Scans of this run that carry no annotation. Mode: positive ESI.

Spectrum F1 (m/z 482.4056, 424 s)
133.085 = 451; 183.211 = 161; 195.128 = 178; 254.159 = 194; 261.127 = 196; 271.264 = 194; 279.178 = 220; 283.174 = 462; 327.196 = 181; 373.223 = 200; 384.228 = 239; 404.239 = 196; 421.246 = 176; 436.782 = 194; 442.168 = 180; 465.374 = 999; 466.410 = 159; 482.412 = 971.

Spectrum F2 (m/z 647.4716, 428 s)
99.045 = 31; 133.111 = 49; 145.084 = 40; 165.111 = 39; 172.111 = 53; 177.107 = 42; 199.121 = 31; 205.067 = 34; 220.172 = 33; 305.247 = 33; 331.287 = 49; 353.260 = 30; 371.244 = 48; 445.364 = 40; 503.337 = 31; 635.271 = 32; 645.453 = 55; 647.469 = 999.

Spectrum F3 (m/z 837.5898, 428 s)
198.131 = 19; 206.155 = 19; 219.161 = 17; 296.192 = 19; 299.292 = 20; 447.247 = 18; 448.416 = 18; 457.339 = 15; 479.329 = 20; 533.297 = 17; 561.381 = 16; 586.375 = 16; 705.134 = 19; 714.947 = 19; 793.512 = 15; 834.655 = 15; 835.573 = 147; 837.591 = 999.

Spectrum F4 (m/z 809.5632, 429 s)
206.136 = 15; 289.205 = 14; 347.163 = 13; 406.242 = 18; 406.324 = 34; 535.378 = 15; 613.342 = 15; 615.365 = 14; 686.443 = 20; 691.399 = 17; 804.661 = 16; 805.613 = 18; 806.607 = 17; 807.487 = 26; 807.537 = 30; 807.829 = 14; 808.048 = 18; 809.556 = 999.

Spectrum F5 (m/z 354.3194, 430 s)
97.099 = 91; 98.986 = 82; 99.061 = 94; 164.924 = 66; 175.112 = 115; 185.142 = 116; 225.204 = 74; 228.109 = 76; 313.289 = 184; 331.299 = 363; 332.305 = 121; 333.303 = 83; 338.341 = 100; 352.188 = 102; 352.266 = 69; 352.326 = 93; 352.388 = 149; 354.315 = 999.

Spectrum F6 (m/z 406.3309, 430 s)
149.027 = 999; 210.107 = 572; 215.955 = 943; 229.213 = 661; 239.046 = 814; 248.082 = 330; 260.824 = 363; 277.008 = 580; 307.254 = 612; 320.193 = 830; 327.938 = 774; 343.222 = 629; 344.218 = 524; 347.110 = 572; 369.970 = 637; 372.188 = 298; 403.274 = 250; 404.331 = 411.

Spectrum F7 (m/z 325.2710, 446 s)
325.272 = 999.

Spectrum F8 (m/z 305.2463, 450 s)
91.054 = 423; 109.100 = 191; 123.119 = 302; 133.098 = 148; 137.136 = 372; 149.135 = 315; 180.864 = 162; 185.896 = 135; 252.874 = 132; 254.871 = 186; 259.241 = 727; 260.229 = 57; 260.291 = 65; 303.219 = 124; 305.242 = 999.

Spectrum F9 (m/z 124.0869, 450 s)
123.066 = 149; 123.093 = 42; 123.959 = 57; 124.043 = 359; 124.088 = 999.

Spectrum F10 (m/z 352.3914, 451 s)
77.006 = 59; 89.058 = 30; 97.046 = 34; 113.064 = 42; 113.081 = 46; 170.098 = 35; 191.139 = 42; 214.256 = 33; 224.976 = 35; 235.245 = 26; 254.282 = 20; 313.264 = 29; 313.294 = 61; 313.342 = 32; 331.302 = 58; 333.855 = 24; 349.688 = 18; 352.391 = 999.

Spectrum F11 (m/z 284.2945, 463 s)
284.294 = 999.

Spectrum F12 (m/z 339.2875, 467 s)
151.153 = 95; 184.169 = 61; 299.254 = 59; 300.978 = 62; 339.287 = 999.

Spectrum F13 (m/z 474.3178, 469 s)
87.082 = 344; 131.070 = 433; 134.085 = 502; 137.013 = 391; 165.150 = 386; 184.024 = 455; 222.138 = 439; 228.115 = 380; 233.077 = 391; 302.270 = 354; 309.188 = 386; 359.200 = 433; 365.262 = 396; 435.662 = 407; 439.339 = 460; 454.416 = 423; 463.823 = 534; 471.360 = 999.

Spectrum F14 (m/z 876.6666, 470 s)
127.147 = 167; 135.085 = 219; 147.107 = 227; 177.106 = 156; 189.040 = 149; 227.199 = 147; 228.115 = 152; 229.203 = 176; 255.230 = 245; 311.289 = 250; 414.204 = 234; 427.705 = 172; 519.335 = 185; 779.541 = 361; 873.581 = 178; 874.610 = 183; 874.654 = 314; 876.660 = 999.

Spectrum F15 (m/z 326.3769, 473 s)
111.120 = 70; 208.091 = 54; 228.157 = 55; 239.182 = 48; 308.141 = 79; 324.318 = 39; 324.368 = 50; 326.376 = 999.

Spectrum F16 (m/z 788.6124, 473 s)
184.075 = 403; 228.114 = 514; 228.183 = 485; 241.193 = 403; 311.300 = 528; 392.963 = 408; 475.447 = 471; 491.412 = 960; 504.356 = 504; 641.020 = 365; 686.089 = 437; 709.874 = 418; 759.518 = 351; 781.695 = 355; 785.699 = 413; 786.010 = 389; 786.584 = 999; 788.605 = 893.

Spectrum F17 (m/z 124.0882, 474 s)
123.091 = 160; 124.040 = 87; 124.088 = 999.

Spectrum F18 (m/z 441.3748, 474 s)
103.076 = 339; 117.090 = 999; 131.106 = 412; 135.122 = 294; 177.114 = 328; 177.164 = 282; 180.064 = 263; 201.167 = 244; 203.179 = 248; 219.132 = 347; 310.307 = 427; 311.918 = 275; 329.276 = 332; 369.310 = 370; 423.364 = 645; 438.467 = 683; 438.514 = 534; 439.488 = 454.

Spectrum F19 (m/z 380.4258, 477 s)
145.099 = 21; 219.104 = 16; 270.311 = 18; 287.236 = 24; 292.170 = 17; 296.331 = 16; 298.343 = 350; 299.348 = 65; 300.347 = 20; 320.308 = 18; 333.237 = 23; 378.411 = 42; 380.425 = 999.

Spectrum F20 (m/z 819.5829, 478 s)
83.084 = 9; 177.127 = 14; 229.121 = 7; 340.388 = 9; 504.718 = 9; 618.455 = 9; 657.434 = 8; 686.818 = 8; 704.333 = 11; 729.353 = 9; 731.518 = 8; 765.416 = 8; 815.557 = 14; 816.551 = 27; 816.645 = 13; 817.567 = 37; 817.646 = 11; 819.581 = 999.

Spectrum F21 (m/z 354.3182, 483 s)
77.007 = 42; 97.044 = 87; 99.062 = 72; 111.112 = 47; 114.074 = 40; 117.058 = 48; 117.071 = 37; 129.071 = 76; 147.085 = 42; 167.182 = 49; 285.190 = 25; 295.278 = 33; 297.300 = 40; 313.292 = 170; 331.300 = 278; 332.303 = 81; 352.357 = 35; 354.318 = 999.

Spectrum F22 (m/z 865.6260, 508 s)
113.076 = 14; 133.081 = 18; 333.107 = 15; 413.265 = 13; 469.287 = 12; 691.529 = 11; 712.586 = 12; 716.566 = 14; 733.539 = 29; 745.473 = 11; 777.565 = 48; 778.015 = 11; 778.573 = 59; 779.606 = 16; 780.581 = 11; 862.552 = 32; 863.593 = 39; 865.618 = 999.

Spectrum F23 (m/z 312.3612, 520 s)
198.861 = 13; 231.064 = 11; 248.138 = 8; 254.166 = 8; 258.025 = 6; 267.187 = 8; 296.089 = 8; 310.271 = 10; 310.310 = 9; 312.362 = 999.

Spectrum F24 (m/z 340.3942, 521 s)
97.065 = 17; 97.099 = 9; 107.970 = 16; 109.099 = 12; 111.115 = 15; 156.137 = 17; 181.145 = 20; 199.194 = 19; 226.219 = 19; 294.278 = 14; 303.304 = 18; 305.326 = 15; 321.319 = 13; 338.339 = 232; 340.392 = 999.

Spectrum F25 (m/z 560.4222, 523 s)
99.082 = 87; 115.073 = 71; 115.113 = 368; 116.115 = 87; 117.091 = 999; 118.095 = 76; 173.152 = 465; 174.156 = 104; 175.131 = 576; 176.136 = 102; 231.192 = 52; 233.176 = 210; 291.215 = 174; 349.258 = 55; 367.272 = 49; 407.291 = 52; 557.433 = 174; 558.432 = 68.

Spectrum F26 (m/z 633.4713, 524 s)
103.074 = 7; 119.094 = 8; 136.078 = 9; 155.079 = 9; 199.173 = 11; 228.124 = 32; 243.120 = 13; 259.117 = 8; 287.148 = 12; 408.202 = 9; 421.218 = 16; 487.341 = 7; 507.327 = 20; 547.355 = 31; 548.374 = 10; 549.375 = 9; 581.918 = 7; 633.467 = 999.

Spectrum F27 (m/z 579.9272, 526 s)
133.100 = 676; 173.152 = 652; 175.131 = 768; 214.155 = 804; 221.147 = 622; 228.117 = 658; 243.181 = 768; 283.237 = 652; 313.287 = 622; 326.375 = 573; 327.378 = 548; 330.243 = 786; 347.273 = 554; 373.117 = 603; 503.346 = 554; 537.521 = 999; 577.516 = 597; 578.360 = 719.

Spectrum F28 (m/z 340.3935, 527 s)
89.021 = 17; 97.065 = 22; 97.098 = 24; 129.843 = 7; 189.976 = 23; 240.234 = 22; 268.216 = 10; 296.325 = 23; 298.028 = 13; 303.293 = 21; 320.327 = 27; 321.309 = 16; 322.303 = 17; 338.336 = 138; 340.394 = 999.

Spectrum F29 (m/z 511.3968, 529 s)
99.079 = 51; 132.105 = 43; 227.202 = 49; 228.114 = 59; 233.171 = 41; 253.130 = 41; 283.251 = 35; 284.329 = 36; 310.301 = 46; 315.059 = 47; 324.339 = 45; 350.023 = 42; 471.346 = 33; 491.405 = 32; 508.581 = 99; 509.577 = 36; 509.851 = 37; 511.399 = 999.

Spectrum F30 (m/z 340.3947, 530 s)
97.103 = 22; 135.115 = 19; 163.136 = 19; 170.153 = 21; 193.189 = 26; 199.176 = 22; 200.088 = 21; 219.210 = 21; 269.253 = 31; 281.245 = 21; 321.317 = 26; 325.673 = 14; 338.133 = 15; 338.207 = 19; 338.289 = 18; 338.338 = 101; 338.375 = 31; 340.393 = 999.

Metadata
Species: Homo sapiens
MS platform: maXis
Preparation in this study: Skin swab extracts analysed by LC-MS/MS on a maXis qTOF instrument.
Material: skin swab extract
Project: skin swabs
